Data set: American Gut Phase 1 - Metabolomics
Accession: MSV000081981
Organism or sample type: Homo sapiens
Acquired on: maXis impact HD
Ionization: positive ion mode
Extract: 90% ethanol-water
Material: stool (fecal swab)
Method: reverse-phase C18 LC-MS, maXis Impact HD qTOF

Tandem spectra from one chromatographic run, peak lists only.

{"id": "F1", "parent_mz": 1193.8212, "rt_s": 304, "moz": [413.2653, 414.2674, 415.2719, 431.2786, 803.5425, 804.5505, 805.5499, 806.5744], "h": [1.000, 0.217, 0.055, 0.013, 0.298, 0.173, 0.045, 0.013]}

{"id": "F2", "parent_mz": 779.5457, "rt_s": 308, "moz": [145.1000, 147.1154, 185.1311, 199.1472, 213.1633, 307.2406, 325.2522, 326.2554, 327.2617, 335.2358, 337.2521, 353.2459, 354.2511, 355.2615, 356.2643, 371.2570, 372.2603, 373.2704, 374.2766, 389.2682, 390.2713, 391.2783], "h": [0.025, 0.073, 0.023, 0.039, 0.039, 0.053, 0.395, 0.109, 0.025, 0.064, 0.112, 0.170, 0.041, 0.147, 0.037, 1.000, 0.228, 0.168, 0.031, 0.815, 0.240, 0.034]}

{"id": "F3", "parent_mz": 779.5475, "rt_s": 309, "moz": [147.1146, 199.1476, 211.1471, 213.1583, 229.1581, 307.2424, 325.2526, 326.2555, 335.2312, 337.2503, 353.2459, 355.2628, 356.2664, 371.2577, 372.2621, 373.2728, 374.2690, 389.2680, 390.2709, 391.2844, 445.2221, 739.3895], "h": [0.084, 0.036, 0.072, 0.037, 0.050, 0.041, 0.365, 0.130, 0.048, 0.143, 0.145, 0.256, 0.095, 1.000, 0.238, 0.295, 0.046, 0.881, 0.333, 0.043, 0.047, 0.034]}

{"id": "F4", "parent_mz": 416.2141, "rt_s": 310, "moz": [81.0319, 103.0509, 107.0842, 108.0865, 119.0839, 120.0862, 127.0428, 129.0518, 133.0687, 135.0785, 145.1014, 161.1311, 281.1387, 355.1299, 355.2601, 356.2669, 373.2757, 389.1848, 394.1938, 409.1598, 414.2651, 416.2164], "h": [0.015, 0.013, 0.012, 0.011, 1.000, 0.049, 0.010, 0.026, 0.023, 0.124, 0.012, 0.017, 0.041, 0.024, 0.041, 0.026, 0.018, 0.011, 0.010, 0.015, 0.029, 0.019]}

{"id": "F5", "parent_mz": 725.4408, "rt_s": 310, "moz": [131.0815, 225.1647, 261.0851, 277.2108, 307.7042, 308.2455, 310.2199, 319.0659, 337.2518, 338.2402, 374.2775, 411.1941, 411.2508, 412.2558, 413.2663, 414.2700, 415.2719, 461.2589, 591.0134, 693.8315, 703.2891, 723.3578], "h": [0.055, 0.033, 0.039, 0.029, 0.031, 0.030, 0.039, 0.030, 0.068, 0.040, 0.061, 0.029, 0.643, 0.156, 1.000, 0.291, 0.097, 0.038, 0.030, 0.032, 0.042, 0.035]}

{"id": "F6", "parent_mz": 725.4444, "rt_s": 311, "moz": [147.1133, 167.1032, 191.0920, 193.1265, 245.2167, 298.2194, 373.2621, 375.2731, 395.2653, 408.3158, 411.2489, 412.2476, 413.2650, 414.2702, 415.2784, 445.2296, 493.3102, 607.3178, 703.9827, 704.7323, 708.9037, 723.3299], "h": [0.026, 0.026, 0.031, 0.030, 0.026, 0.027, 0.028, 0.057, 0.039, 0.032, 0.375, 0.133, 1.000, 0.206, 0.062, 0.029, 0.032, 0.038, 0.035, 0.031, 0.028, 0.051]}

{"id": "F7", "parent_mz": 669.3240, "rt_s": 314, "moz": [102.0657, 131.0655, 169.0667, 185.1332, 226.1161, 241.1855, 256.1624, 293.0946, 357.1473, 358.1550, 359.1408, 375.1385, 375.2228, 411.2084, 429.2145, 536.3497, 543.3588, 548.3184, 566.4140, 581.0242, 605.3159, 627.0233], "h": [0.078, 0.078, 0.125, 0.089, 0.078, 0.083, 0.086, 0.081, 1.000, 0.083, 0.130, 0.083, 0.091, 0.086, 0.138, 0.083, 0.083, 0.083, 0.083, 0.083, 0.081, 0.086]}

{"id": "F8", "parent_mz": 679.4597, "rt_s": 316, "moz": [129.0704, 170.0744, 187.1478, 200.1478, 290.1270, 311.2364, 315.2253, 335.1914, 357.1420, 371.1582, 387.1572, 388.2179, 393.2100, 442.0759, 524.7473, 557.2991, 559.2703, 574.8033, 619.3126, 659.4936, 676.5024, 679.4611], "h": [0.017, 0.016, 0.015, 0.015, 0.017, 0.017, 0.016, 0.015, 0.022, 0.032, 0.019, 0.016, 0.019, 0.016, 0.016, 0.015, 0.023, 0.017, 0.019, 0.015, 0.028, 1.000]}

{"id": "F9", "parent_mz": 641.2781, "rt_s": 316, "moz": [79.0555, 116.0549, 157.0962, 165.0922, 177.1635, 183.1145, 199.1472, 214.1175, 340.1900, 389.1907, 399.2257, 401.1976, 459.2470, 483.3099, 519.2498, 521.2294, 579.2233, 579.2764, 580.2717, 581.2568, 639.2990, 641.2836], "h": [0.074, 0.067, 0.076, 0.059, 0.067, 0.063, 0.573, 0.063, 0.089, 0.072, 0.068, 0.063, 0.163, 0.087, 0.139, 0.196, 0.061, 0.063, 0.141, 0.214, 0.913, 1.000]}

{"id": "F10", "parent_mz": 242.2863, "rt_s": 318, "moz": [81.0673, 85.0643, 85.0951, 123.1145], "h": [1.000, 0.931, 0.827, 0.724]}

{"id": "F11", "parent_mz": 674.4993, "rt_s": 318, "moz": [117.0887, 133.0852, 139.0877, 173.1355, 175.1272, 176.1415, 187.1720, 189.1080, 233.1810, 335.1696, 357.1474, 358.1472, 359.1700, 456.3192, 532.0600, 555.2689, 574.6525, 639.4023, 657.4846, 671.3571, 671.4396, 671.8975], "h": [0.404, 0.293, 0.434, 0.485, 0.323, 0.344, 0.344, 0.384, 1.000, 0.424, 0.808, 0.444, 0.374, 0.293, 0.344, 0.293, 0.344, 0.354, 0.576, 0.495, 0.354, 0.344]}

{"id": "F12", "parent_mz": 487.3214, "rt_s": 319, "moz": [95.0832, 131.0837, 133.0974, 145.1004, 163.1326, 188.1152, 192.9783, 215.1736, 231.9692, 249.1845, 251.0310, 293.2098, 353.2268, 365.1498, 403.1829, 413.2509, 413.3409, 426.1422, 444.1498, 449.1502, 485.2725, 487.3251], "h": [0.074, 0.091, 0.218, 0.140, 0.078, 0.086, 0.076, 0.157, 0.078, 0.147, 0.078, 0.147, 0.076, 0.142, 0.074, 0.076, 0.078, 0.093, 0.135, 0.118, 0.078, 1.000]}

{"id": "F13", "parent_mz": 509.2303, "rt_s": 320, "moz": [118.0717, 130.0721, 152.0384, 159.1187, 179.0729, 189.0285, 213.1642, 215.1437, 221.1506, 247.0864, 249.1859, 293.2324, 329.1866, 335.2510, 351.1802, 370.2234, 389.1806, 400.1661, 449.2094, 451.2837, 487.2121, 509.2326], "h": [0.108, 0.098, 0.108, 0.154, 0.083, 0.083, 0.129, 0.086, 0.089, 0.114, 0.098, 0.098, 0.089, 0.120, 0.092, 0.098, 0.114, 0.095, 0.132, 0.092, 0.105, 1.000]}

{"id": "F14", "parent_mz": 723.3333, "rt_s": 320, "moz": [88.9199, 89.0583, 135.1151, 145.0655, 147.0780, 185.1326, 283.2102, 387.1843, 397.2200, 411.2495, 412.2495, 413.2727, 429.2362, 483.2519, 551.3090, 565.2874, 603.2794, 605.2870, 663.2905, 666.3004, 720.4479, 721.4123], "h": [0.121, 0.142, 0.171, 0.159, 0.103, 0.127, 0.171, 0.094, 0.100, 1.000, 0.292, 0.386, 0.136, 0.109, 0.109, 0.103, 0.097, 0.100, 0.097, 0.124, 0.130, 0.142]}

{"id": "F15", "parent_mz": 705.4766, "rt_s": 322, "moz": [89.0593, 123.1128, 135.1127, 161.1326, 189.1599, 193.1203, 209.1518, 216.1819, 229.1975, 235.1673, 261.1845, 278.2117, 311.2690, 322.2599, 337.2506, 339.2711, 355.2650, 357.1387, 357.2786, 358.2808, 373.2704, 375.2843], "h": [0.044, 0.045, 0.078, 0.041, 0.045, 0.044, 0.044, 0.043, 0.071, 0.042, 0.048, 0.040, 0.041, 0.043, 0.087, 0.040, 0.103, 0.045, 1.000, 0.305, 0.134, 0.126]}

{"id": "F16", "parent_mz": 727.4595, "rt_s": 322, "moz": [95.0487, 131.0694, 155.0905, 181.9275, 215.7708, 337.2437, 357.2761, 397.2751, 411.2550, 412.2659, 413.2654, 414.2623, 415.2813, 416.2821, 417.2840, 433.2860, 601.2555, 664.0395, 667.2957, 667.3301, 722.6858, 725.3323], "h": [0.064, 0.054, 0.107, 0.056, 0.060, 0.073, 0.073, 0.099, 0.099, 0.112, 0.394, 0.076, 1.000, 0.273, 0.104, 0.071, 0.056, 0.074, 0.070, 0.064, 0.056, 0.184]}

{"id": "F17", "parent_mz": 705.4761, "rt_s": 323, "moz": [141.0864, 147.1139, 161.1323, 175.1443, 181.1202, 189.1670, 203.1772, 215.1777, 247.1629, 271.2148, 275.1973, 337.2534, 339.2700, 355.2633, 356.2722, 357.2781, 358.2829, 373.2747, 374.2788, 375.2862, 376.2777, 701.3805], "h": [0.047, 0.049, 0.152, 0.082, 0.056, 0.122, 0.050, 0.060, 0.093, 0.049, 0.048, 0.230, 0.066, 0.405, 0.154, 1.000, 0.194, 0.559, 0.109, 0.103, 0.050, 0.048]}

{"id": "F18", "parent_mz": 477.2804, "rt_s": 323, "moz": [119.0821, 155.0094, 175.1480, 198.0541, 206.2032, 216.0673, 219.1374, 222.9748, 277.0090, 304.2636, 335.2585, 336.2674, 369.1419, 387.1509, 388.1618, 405.1613, 423.1740, 428.1853, 429.1779, 458.2613, 459.2651, 477.2743], "h": [0.102, 0.078, 0.084, 0.114, 0.082, 0.080, 0.088, 0.112, 0.120, 0.218, 1.000, 0.194, 0.076, 0.226, 0.088, 0.302, 0.134, 0.170, 0.142, 0.309, 0.096, 0.202]}

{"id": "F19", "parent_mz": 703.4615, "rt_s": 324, "moz": [119.0852, 163.1179, 171.1180, 175.1491, 177.0858, 178.9510, 225.1565, 227.1817, 229.1591, 243.1724, 337.2505, 345.2158, 355.2585, 356.2488, 356.2727, 357.2794, 358.2764, 373.2709, 374.2771, 375.2881, 645.3217, 701.4309], "h": [0.107, 0.095, 0.107, 0.087, 0.082, 0.091, 0.091, 0.246, 0.097, 0.160, 0.293, 0.135, 1.000, 0.133, 0.175, 0.630, 0.089, 0.805, 0.215, 0.177, 0.122, 0.104]}

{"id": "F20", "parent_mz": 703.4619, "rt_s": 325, "moz": [131.0834, 135.1177, 163.1141, 186.1360, 215.1787, 221.1369, 337.2551, 345.2039, 353.2254, 355.2671, 356.2630, 357.1429, 357.2667, 358.2773, 371.1601, 373.2743, 374.2749, 405.1671, 469.2470, 645.3167, 646.3052, 701.3876], "h": [0.151, 0.132, 0.196, 0.107, 0.173, 0.107, 0.196, 0.214, 0.120, 0.789, 0.227, 0.202, 0.189, 0.126, 0.180, 1.000, 0.281, 0.107, 0.107, 0.221, 0.110, 0.142]}

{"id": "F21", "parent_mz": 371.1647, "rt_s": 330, "moz": [95.0832, 107.0407, 119.0771, 121.0665, 125.0923, 127.0713, 147.1141, 189.1608, 203.1417, 226.1627, 227.1788, 228.9898, 249.1902, 254.2004, 311.2525, 318.2468, 324.2606, 329.2149, 330.1926, 346.1960, 356.2654, 371.1592], "h": [0.099, 0.084, 0.099, 0.081, 0.106, 0.068, 0.065, 0.075, 0.090, 0.081, 0.155, 0.084, 0.078, 0.078, 0.081, 0.075, 0.081, 0.071, 0.081, 0.078, 0.071, 1.000]}

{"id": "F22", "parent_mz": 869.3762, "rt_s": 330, "moz": [79.0522, 189.0472, 199.1255, 233.1420, 234.0800, 237.0975, 237.1644, 251.0732, 367.2267, 524.2374, 607.3265, 611.1808, 661.4133, 689.3290, 729.8359, 738.8940, 739.8566, 806.5062, 809.3649, 810.3463, 866.8827, 869.3832], "h": [0.088, 0.171, 0.083, 0.088, 0.088, 0.078, 0.088, 0.083, 0.075, 0.075, 0.099, 0.078, 0.080, 0.088, 0.080, 0.080, 0.096, 0.099, 0.193, 0.104, 0.104, 1.000]}

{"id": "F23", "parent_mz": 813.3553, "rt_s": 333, "moz": [117.0708, 130.0839, 163.1114, 167.0833, 169.1041, 182.1070, 195.1115, 305.1424, 312.2134, 356.9491, 453.2557, 556.2993, 571.2722, 693.3065, 747.3004, 751.3538, 753.3221, 754.3315, 775.3633, 811.3676, 811.4757, 813.3460], "h": [0.101, 0.065, 0.065, 0.162, 0.103, 0.159, 0.080, 0.065, 0.119, 0.096, 0.084, 0.065, 0.065, 0.136, 0.130, 0.222, 0.273, 0.080, 0.067, 0.379, 0.067, 1.000]}

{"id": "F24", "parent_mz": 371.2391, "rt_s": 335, "moz": [109.0646, 134.9234, 150.1331, 158.1024, 171.0870, 185.9436, 231.1086, 249.1346, 249.1840, 265.2222, 267.1935, 269.2012, 279.7961, 287.1467, 328.2093, 337.2657, 356.2543, 369.1665, 369.2003, 371.2408], "h": [0.017, 0.023, 0.025, 0.025, 0.015, 0.015, 0.015, 0.014, 0.013, 0.046, 0.018, 0.018, 0.021, 0.016, 0.045, 0.018, 0.019, 0.018, 0.017, 1.000]}

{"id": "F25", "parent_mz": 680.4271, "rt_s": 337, "moz": [83.0476, 209.1172, 303.2256, 357.1429, 360.2221, 375.2096, 381.1971, 381.2266, 419.3661, 438.1525, 442.2238, 497.2353, 501.2392, 505.3411, 507.2775, 508.2924, 607.9663, 654.4032, 677.0273, 677.4517, 678.3588, 680.4269], "h": [0.037, 0.038, 0.030, 0.040, 0.038, 0.038, 0.046, 0.035, 0.030, 0.033, 0.051, 0.041, 0.063, 0.031, 0.031, 0.055, 0.030, 0.037, 0.037, 0.036, 0.042, 1.000]}

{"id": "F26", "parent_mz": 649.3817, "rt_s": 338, "moz": [79.0519, 133.0820, 142.0757, 143.0818, 150.1379, 161.1315, 171.1240, 185.1305, 199.1538, 204.0692, 227.2041, 265.1667, 345.2145, 407.2414, 527.2828, 579.3549, 591.3935, 595.3531, 640.3854, 646.4322, 647.4774, 649.3765], "h": [0.073, 0.120, 0.083, 0.105, 0.073, 0.073, 0.090, 0.093, 0.098, 0.081, 0.112, 0.135, 0.081, 0.078, 0.117, 0.098, 0.076, 0.078, 0.083, 0.081, 0.088, 1.000]}

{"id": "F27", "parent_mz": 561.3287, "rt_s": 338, "moz": [88.0477, 131.0748, 132.9609, 133.0860, 159.1207, 201.1659, 218.1471, 254.1399, 267.2109, 268.9445, 269.2052, 286.1212, 293.2147, 401.2872, 403.1914, 439.2625, 480.2509, 501.2723, 502.3126, 515.3209, 558.2658, 561.3296], "h": [0.054, 0.063, 0.061, 0.052, 0.056, 0.073, 0.052, 0.063, 0.082, 0.057, 0.078, 0.056, 0.049, 0.061, 0.064, 0.108, 0.049, 0.057, 0.056, 0.064, 0.051, 1.000]}

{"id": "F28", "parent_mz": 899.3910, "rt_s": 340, "moz": [155.0847, 156.0816, 158.0978, 178.9673, 314.7121, 337.2153, 399.2514, 720.3312, 777.3761, 778.4169, 785.7039, 806.9215, 825.5513, 839.3839, 862.8096, 873.7103, 895.4011, 896.3979, 896.4363, 897.4041, 897.5254, 899.3947], "h": [0.143, 0.085, 0.119, 0.087, 0.087, 0.102, 0.085, 0.097, 0.099, 0.085, 0.097, 0.109, 0.092, 0.228, 0.090, 0.097, 0.169, 0.107, 0.109, 0.220, 0.094, 1.000]}

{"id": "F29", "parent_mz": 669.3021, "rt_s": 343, "moz": [89.0562, 119.0821, 133.0837, 147.0781, 159.1182, 185.1314, 227.1776, 254.2365, 267.2038, 346.2166, 359.2239, 360.2302, 427.2436, 466.3192, 489.2444, 547.2857, 549.2675, 607.3185, 609.2863, 610.2899, 619.9164, 667.3302], "h": [0.203, 0.168, 0.165, 0.137, 0.126, 0.118, 0.428, 0.143, 0.129, 0.165, 0.129, 0.140, 0.195, 0.121, 0.203, 0.135, 0.190, 0.143, 0.525, 0.151, 0.140, 1.000]}

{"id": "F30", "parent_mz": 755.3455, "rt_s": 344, "moz": [92.0583, 137.0595, 175.1153, 195.1155, 197.1317, 313.2112, 373.2343, 388.1043, 453.2638, 455.2383, 573.3006, 575.2887, 633.3198, 635.3129, 636.3167, 693.3459, 694.3536, 695.3214, 752.3636, 752.4144, 753.3645, 755.3481], "h": [0.084, 0.094, 0.084, 0.088, 0.101, 0.105, 0.092, 0.084, 0.155, 0.212, 0.149, 0.084, 0.117, 0.344, 0.155, 0.229, 0.124, 0.325, 0.153, 0.170, 0.812, 1.000]}

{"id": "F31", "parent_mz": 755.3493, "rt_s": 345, "moz": [171.1200, 199.1455, 253.1980, 313.2073, 393.2240, 395.2180, 401.1447, 515.2683, 574.2878, 575.2784, 634.3458, 635.3141, 656.1571, 693.3456, 694.3456, 695.3225, 696.3318, 697.3347, 750.4641, 752.3933, 753.3668, 755.3473], "h": [0.100, 0.117, 0.181, 0.100, 0.107, 0.132, 0.112, 0.176, 0.122, 0.112, 0.105, 0.156, 0.102, 0.290, 0.127, 0.397, 0.290, 0.127, 0.095, 0.122, 0.915, 1.000]}

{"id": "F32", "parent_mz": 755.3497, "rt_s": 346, "moz": [89.0593, 171.1179, 185.1286, 195.1178, 253.1880, 312.2303, 314.2177, 403.1359, 448.8277, 453.2592, 513.2800, 566.9865, 575.0519, 575.2622, 633.3295, 635.3130, 693.3342, 695.3345, 716.0352, 753.3709, 753.5016, 755.3605], "h": [0.166, 0.120, 0.156, 0.143, 0.104, 0.120, 0.091, 0.086, 0.086, 0.084, 0.202, 0.086, 0.100, 0.095, 0.245, 0.100, 0.152, 0.238, 0.100, 1.000, 0.129, 0.850]}

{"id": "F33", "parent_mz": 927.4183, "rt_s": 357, "moz": [131.0841, 178.1276, 183.1124, 211.1444, 223.1450, 305.2317, 425.2565, 577.2993, 627.3224, 685.3585, 808.3862, 863.3998, 865.4301, 866.4293, 867.4131, 868.4059, 923.0261, 923.4179, 923.4727, 924.4198, 925.4398, 927.4267], "h": [0.088, 0.100, 0.098, 0.126, 0.129, 0.102, 0.093, 0.100, 0.152, 0.157, 0.126, 0.098, 0.186, 0.188, 0.150, 0.107, 0.095, 0.100, 0.121, 0.141, 0.505, 1.000]}

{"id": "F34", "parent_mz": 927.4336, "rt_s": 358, "moz": [143.0900, 145.0963, 205.0144, 239.1784, 567.2928, 685.3631, 687.3286, 747.3563, 784.2686, 807.3296, 807.3868, 808.3807, 826.5379, 865.4203, 867.1371, 867.3936, 868.3994, 915.6390, 923.4076, 923.5477, 925.4422, 927.4250], "h": [0.105, 0.110, 0.080, 0.083, 0.085, 0.142, 0.085, 0.125, 0.100, 0.088, 0.125, 0.145, 0.195, 0.345, 0.083, 0.160, 0.085, 0.097, 0.085, 0.100, 0.750, 1.000]}

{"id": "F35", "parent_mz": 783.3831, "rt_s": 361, "moz": [133.0920, 137.0934, 155.0928, 161.1325, 347.1924, 481.3070, 542.3319, 602.3347, 659.3289, 661.3627, 663.3525, 664.3885, 721.3800, 722.3435, 723.3514, 724.3671, 763.1603, 779.3784, 780.3699, 781.3810, 781.4140, 783.3781], "h": [0.199, 0.151, 0.161, 0.205, 0.130, 0.144, 0.164, 0.209, 0.151, 0.233, 0.168, 0.223, 0.130, 0.134, 0.243, 0.175, 0.127, 0.147, 0.140, 0.469, 0.641, 1.000]}

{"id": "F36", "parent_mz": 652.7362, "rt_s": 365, "moz": [89.0573, 127.1505, 131.0685, 133.0851, 177.1116, 178.1175, 209.1167, 210.1124, 221.1361, 239.1477, 254.1500, 270.1493, 291.2258, 359.2016, 451.2186, 471.3344, 495.2660, 647.0439, 649.4349, 650.7415, 651.0778, 652.7363], "h": [0.898, 0.284, 0.254, 0.551, 1.000, 0.225, 0.233, 0.419, 0.542, 0.246, 0.225, 0.237, 0.225, 0.229, 0.237, 0.237, 0.229, 0.555, 0.259, 0.419, 0.581, 0.784]}

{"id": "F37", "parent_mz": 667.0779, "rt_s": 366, "moz": [87.0420, 89.0577, 133.0840, 166.0875, 177.1100, 188.1030, 199.1244, 221.1376, 247.2016, 276.1603, 311.2042, 333.2174, 407.2057, 451.2318, 495.2515, 659.7425, 660.0819, 661.3961, 661.7244, 664.4347, 665.4249, 667.0723], "h": [0.171, 0.735, 1.000, 0.173, 0.600, 0.195, 0.173, 0.279, 0.179, 0.171, 0.214, 0.173, 0.167, 0.193, 0.185, 0.159, 0.179, 0.274, 0.262, 0.179, 0.500, 0.855]}

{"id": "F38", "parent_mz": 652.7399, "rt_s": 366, "moz": [85.0986, 89.0586, 102.0667, 131.0679, 133.0846, 144.0771, 155.0996, 165.0909, 166.0902, 177.1087, 199.1234, 221.1318, 247.2031, 265.1611, 311.2005, 407.2020, 451.2345, 645.4147, 646.7239, 650.7525, 651.0895, 652.7302], "h": [0.190, 0.675, 0.196, 0.192, 0.629, 0.573, 0.207, 0.250, 0.209, 0.554, 0.190, 0.216, 0.276, 0.185, 0.306, 0.317, 0.170, 0.254, 0.153, 0.175, 0.446, 1.000]}

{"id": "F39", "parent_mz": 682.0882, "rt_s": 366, "moz": [89.0582, 124.0786, 133.0843, 144.0744, 147.0788, 155.0955, 165.0894, 177.1098, 243.1548, 247.2037, 254.1440, 291.2320, 292.2383, 355.7283, 397.2530, 407.2011, 632.3917, 674.7588, 679.4594, 680.0954, 680.4291, 682.0837], "h": [0.853, 0.229, 0.850, 0.517, 0.229, 0.208, 0.376, 0.966, 0.284, 0.367, 0.208, 0.453, 0.217, 0.242, 0.226, 0.287, 0.208, 0.312, 0.483, 0.618, 0.728, 1.000]}

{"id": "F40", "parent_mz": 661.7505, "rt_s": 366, "moz": [85.0998, 87.0414, 89.0583, 102.0666, 131.0693, 133.0831, 144.0773, 146.0936, 166.0879, 175.1003, 177.1095, 199.1236, 209.1139, 243.1475, 291.2157, 291.2318, 355.2296, 452.2219, 659.4118, 659.7180, 659.9042, 660.0798], "h": [0.169, 0.208, 0.918, 0.178, 0.173, 1.000, 0.220, 0.220, 0.156, 0.140, 0.607, 0.328, 0.156, 0.142, 0.157, 0.205, 0.171, 0.142, 0.219, 0.217, 0.150, 0.156]}

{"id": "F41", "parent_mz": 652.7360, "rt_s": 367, "moz": [87.0424, 89.0577, 117.0902, 133.0843, 144.0751, 177.1114, 188.1015, 210.1148, 221.1348, 254.1389, 265.1660, 291.2314, 309.1918, 377.2423, 407.2037, 645.0771, 645.7513, 646.7169, 647.0565, 650.7467, 651.0837, 652.7319], "h": [0.178, 0.772, 0.166, 0.736, 0.299, 0.506, 0.205, 0.241, 0.278, 0.187, 0.198, 0.227, 0.186, 0.178, 0.322, 0.235, 0.177, 0.228, 0.200, 0.545, 0.628, 1.000]}

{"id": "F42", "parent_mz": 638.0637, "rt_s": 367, "moz": [87.0425, 89.0573, 121.0638, 133.0834, 147.0773, 166.0873, 177.1102, 221.1374, 243.1489, 247.2035, 254.1406, 265.1628, 291.2328, 407.2049, 451.2294, 495.2560, 507.2791, 632.3774, 632.7308, 636.0712, 636.4058, 638.0589], "h": [0.183, 0.936, 0.379, 1.000, 0.178, 0.217, 0.685, 0.318, 0.178, 0.223, 0.372, 0.175, 0.231, 0.318, 0.298, 0.153, 0.154, 0.171, 0.194, 0.354, 0.358, 0.679]}

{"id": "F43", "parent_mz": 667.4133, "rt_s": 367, "moz": [89.0578, 121.0631, 124.0804, 133.0853, 146.0938, 147.0755, 166.0906, 177.1092, 221.1381, 248.2091, 265.1595, 291.2321, 407.2003, 451.2313, 495.2547, 659.7456, 660.0793, 661.7318, 662.0710, 665.4221, 665.7599, 667.4105], "h": [0.824, 0.146, 0.284, 0.706, 0.148, 0.205, 0.211, 0.394, 0.290, 0.190, 0.168, 0.273, 0.170, 0.158, 0.203, 0.220, 0.266, 0.163, 0.175, 0.507, 0.616, 1.000]}

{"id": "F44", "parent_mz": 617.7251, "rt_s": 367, "moz": [89.0585, 102.0648, 121.0631, 133.0844, 155.0977, 168.1048, 177.1108, 199.1268, 221.1380, 227.9247, 245.9346, 247.2054, 247.9323, 289.9406, 291.2305, 291.9405, 331.9523, 351.9599, 393.9690, 413.9796, 475.9956, 540.0057], "h": [0.573, 0.214, 0.186, 1.000, 0.192, 0.169, 0.523, 0.165, 0.167, 0.216, 0.253, 0.204, 0.218, 0.181, 0.223, 0.163, 0.171, 0.183, 0.277, 0.192, 0.171, 0.543]}

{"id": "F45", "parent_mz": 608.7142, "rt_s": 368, "moz": [85.0989, 89.0583, 121.0625, 124.0795, 127.1458, 133.0838, 144.0769, 166.0887, 177.1107, 188.1038, 221.1363, 232.1318, 247.2049, 291.2313, 355.2273, 407.2074, 451.2276, 495.2544, 602.6913, 603.0391, 606.7236, 608.7092], "h": [0.251, 0.942, 0.191, 0.170, 0.191, 1.000, 0.219, 0.264, 0.544, 0.191, 0.264, 0.224, 0.157, 0.240, 0.149, 0.191, 0.224, 0.151, 0.172, 0.154, 0.205, 0.641]}

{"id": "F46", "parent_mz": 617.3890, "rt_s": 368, "moz": [85.0998, 87.0424, 89.0582, 102.0675, 121.0624, 124.0796, 133.0845, 147.0788, 155.0983, 165.0898, 177.1115, 199.1244, 221.1376, 243.1523, 245.9349, 247.2042, 291.2343, 407.2015, 451.2293, 455.9861, 540.0034, 558.0170], "h": [0.222, 0.196, 0.947, 0.205, 0.254, 0.208, 1.000, 0.160, 0.246, 0.198, 0.801, 0.230, 0.375, 0.164, 0.206, 0.301, 0.199, 0.196, 0.206, 0.194, 0.279, 0.160]}

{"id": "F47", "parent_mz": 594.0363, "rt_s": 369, "moz": [85.0998, 87.0432, 89.0580, 121.0634, 127.1468, 133.0832, 146.0934, 166.0878, 177.1111, 188.0995, 199.1235, 210.1178, 221.1364, 232.1290, 243.1514, 247.2049, 291.2281, 407.2034, 451.2279, 592.0417, 592.3784, 594.0332], "h": [0.370, 0.182, 0.919, 0.231, 0.184, 0.823, 0.169, 0.357, 0.668, 0.213, 0.153, 0.214, 0.352, 0.153, 0.154, 0.174, 0.299, 0.193, 0.234, 0.216, 0.212, 1.000]}

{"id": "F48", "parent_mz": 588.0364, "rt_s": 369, "moz": [85.0992, 87.0419, 89.0580, 102.0666, 121.0631, 124.0788, 131.0683, 133.0847, 144.0760, 146.0928, 147.0771, 155.0985, 165.0892, 166.0895, 175.0953, 177.1109, 188.1028, 199.1243, 221.1384, 247.2055, 265.1646, 291.2285], "h": [0.203, 0.182, 0.645, 0.178, 0.335, 0.121, 0.129, 1.000, 0.102, 0.138, 0.103, 0.141, 0.148, 0.110, 0.107, 0.695, 0.119, 0.139, 0.247, 0.200, 0.102, 0.148]}

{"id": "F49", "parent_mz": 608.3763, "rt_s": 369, "moz": [85.0995, 89.0577, 102.0664, 121.0618, 133.0840, 144.0766, 166.0915, 177.1106, 188.1015, 199.1243, 210.1142, 221.1374, 229.1926, 247.2037, 276.1523, 291.2306, 311.2010, 407.2011, 451.2269, 601.3791, 601.7127, 608.3732], "h": [0.291, 0.969, 0.168, 0.224, 1.000, 0.192, 0.200, 0.913, 0.393, 0.181, 0.395, 0.314, 0.178, 0.447, 0.164, 0.214, 0.179, 0.312, 0.283, 0.224, 0.165, 0.907]}

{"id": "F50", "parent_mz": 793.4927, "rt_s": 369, "moz": [87.0442, 89.0579, 121.0633, 131.0682, 133.0835, 155.0961, 165.0900, 177.1111, 199.1247, 221.1353, 243.1520, 247.2049, 265.1636, 291.2309, 309.1886, 407.2042, 451.2287, 782.4853, 782.9881, 789.5308, 790.9985, 791.4988], "h": [0.058, 0.212, 0.070, 0.077, 0.321, 0.048, 0.051, 0.174, 0.045, 0.100, 0.073, 0.100, 0.048, 0.116, 0.053, 0.065, 0.051, 0.091, 0.065, 0.066, 0.836, 1.000]}

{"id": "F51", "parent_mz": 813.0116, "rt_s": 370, "moz": [85.0997, 87.0416, 89.0575, 121.0627, 124.0799, 131.0706, 133.0845, 166.0891, 177.1116, 221.1441, 247.2062, 265.1632, 291.2327, 363.1753, 407.2006, 451.2241, 495.2562, 804.4956, 805.0082, 810.5372, 811.0349, 813.0102], "h": [0.069, 0.180, 0.374, 0.100, 0.063, 0.056, 0.480, 0.079, 0.210, 0.056, 0.178, 0.064, 0.155, 0.066, 0.054, 0.053, 0.079, 0.061, 0.082, 0.387, 0.349, 1.000]}

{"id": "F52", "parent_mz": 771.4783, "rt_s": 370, "moz": [87.0418, 89.0578, 102.0662, 121.0628, 124.0790, 133.0847, 144.0762, 166.0897, 177.1117, 221.1357, 243.1518, 247.2031, 265.1634, 291.2289, 292.2335, 407.2088, 451.2354, 495.2543, 728.4196, 728.9011, 768.9852, 769.4869], "h": [0.052, 0.252, 0.074, 0.092, 0.070, 0.377, 0.060, 0.072, 0.126, 0.141, 0.126, 0.133, 0.091, 0.148, 0.057, 0.070, 0.059, 0.104, 0.060, 0.053, 1.000, 0.883]}

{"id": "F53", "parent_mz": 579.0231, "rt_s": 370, "moz": [80.0546, 85.1000, 87.0419, 89.0580, 121.0620, 131.0685, 133.0847, 144.0768, 165.0910, 166.0886, 177.1115, 188.1024, 199.1226, 210.1163, 221.1381, 232.1265, 247.2070, 291.2301, 311.2032, 333.2151, 573.3475, 579.0193], "h": [0.143, 0.350, 0.219, 0.747, 0.234, 0.147, 1.000, 0.210, 0.147, 0.206, 0.331, 0.250, 0.156, 0.177, 0.252, 0.142, 0.159, 0.338, 0.131, 0.217, 0.220, 0.545]}

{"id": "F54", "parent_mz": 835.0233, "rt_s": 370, "moz": [85.0993, 87.0424, 89.0584, 121.0637, 133.0840, 147.0766, 165.0897, 166.0901, 177.1111, 221.1367, 227.1997, 247.2026, 265.1652, 291.2285, 363.1764, 451.2343, 495.2524, 824.0403, 827.0021, 832.5494, 833.0479, 835.0244], "h": [0.082, 0.087, 0.399, 0.162, 0.587, 0.099, 0.149, 0.099, 0.224, 0.086, 0.342, 0.205, 0.122, 0.160, 0.076, 0.087, 0.125, 0.075, 0.074, 0.369, 0.506, 1.000]}

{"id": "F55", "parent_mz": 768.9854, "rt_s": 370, "moz": [87.0424, 89.0577, 117.0879, 121.0616, 124.0795, 131.0688, 133.0842, 144.0767, 166.0888, 175.0952, 177.1114, 221.1393, 247.2039, 265.1646, 291.2296, 309.1910, 335.2595, 758.4965, 760.4744, 766.5085, 767.0099, 768.9868], "h": [0.075, 0.242, 0.051, 0.044, 0.047, 0.060, 0.332, 0.051, 0.046, 0.056, 0.236, 0.097, 0.118, 0.060, 0.109, 0.049, 0.049, 0.059, 0.073, 0.324, 0.266, 1.000]}

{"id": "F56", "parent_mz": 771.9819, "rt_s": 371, "moz": [85.1016, 87.0428, 89.0580, 121.0630, 133.0849, 144.0751, 165.0884, 175.0980, 177.1117, 221.1392, 227.1987, 243.1504, 247.2053, 265.1638, 291.2296, 407.2050, 451.2287, 760.4747, 760.9688, 768.9856, 769.4888, 769.9891], "h": [0.074, 0.170, 0.251, 0.147, 0.386, 0.085, 0.079, 0.064, 0.219, 0.200, 0.171, 0.093, 0.170, 0.089, 0.150, 0.078, 0.073, 0.073, 0.078, 0.820, 1.000, 0.437]}

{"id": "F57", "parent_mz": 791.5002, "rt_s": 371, "moz": [85.0980, 87.0419, 89.0581, 121.0610, 133.0850, 144.0757, 149.0928, 165.0927, 177.1111, 221.1396, 227.1995, 228.2045, 247.2035, 265.1648, 291.2309, 451.2287, 539.2803, 782.4928, 788.5222, 789.0218, 789.5208, 791.4997], "h": [0.121, 0.099, 0.596, 0.125, 0.867, 0.130, 0.095, 0.090, 0.333, 0.170, 0.575, 0.106, 0.252, 0.080, 0.338, 0.142, 0.088, 0.086, 0.450, 0.356, 0.250, 1.000]}

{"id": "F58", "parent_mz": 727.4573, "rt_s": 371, "moz": [87.0419, 89.0581, 121.0629, 131.0683, 133.0852, 165.0898, 175.0950, 177.1109, 199.1230, 221.1377, 227.1986, 228.2029, 243.1492, 247.2065, 265.1644, 291.2309, 407.2075, 451.2302, 716.4504, 716.9417, 724.9607, 725.4609], "h": [0.042, 0.231, 0.075, 0.076, 0.354, 0.056, 0.054, 0.252, 0.092, 0.146, 0.206, 0.042, 0.107, 0.103, 0.084, 0.124, 0.043, 0.045, 0.084, 0.082, 1.000, 0.738]}

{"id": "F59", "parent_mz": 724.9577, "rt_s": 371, "moz": [85.0996, 87.0422, 89.0578, 121.0635, 124.0792, 131.0697, 133.0844, 165.0897, 177.1106, 199.1250, 221.1370, 227.1962, 243.1525, 247.2049, 265.1666, 291.2307, 407.2027, 451.2283, 716.4482, 722.4825, 722.9810, 724.9591], "h": [0.070, 0.090, 0.417, 0.115, 0.108, 0.071, 0.493, 0.073, 0.230, 0.077, 0.104, 0.185, 0.061, 0.172, 0.104, 0.168, 0.071, 0.075, 0.131, 0.213, 0.186, 1.000]}

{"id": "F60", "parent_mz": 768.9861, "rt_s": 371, "moz": [85.0991, 87.0420, 89.0580, 121.0620, 133.0846, 155.0972, 165.0922, 177.1104, 221.1370, 227.1982, 247.2042, 265.1648, 291.2320, 407.2040, 451.2303, 760.4779, 760.9680, 765.4706, 766.5069, 767.0159, 767.4611, 768.9843], "h": [0.088, 0.138, 0.414, 0.106, 0.432, 0.081, 0.072, 0.188, 0.109, 0.392, 0.325, 0.071, 0.142, 0.086, 0.078, 0.073, 0.076, 0.073, 0.365, 0.337, 0.106, 1.000]}
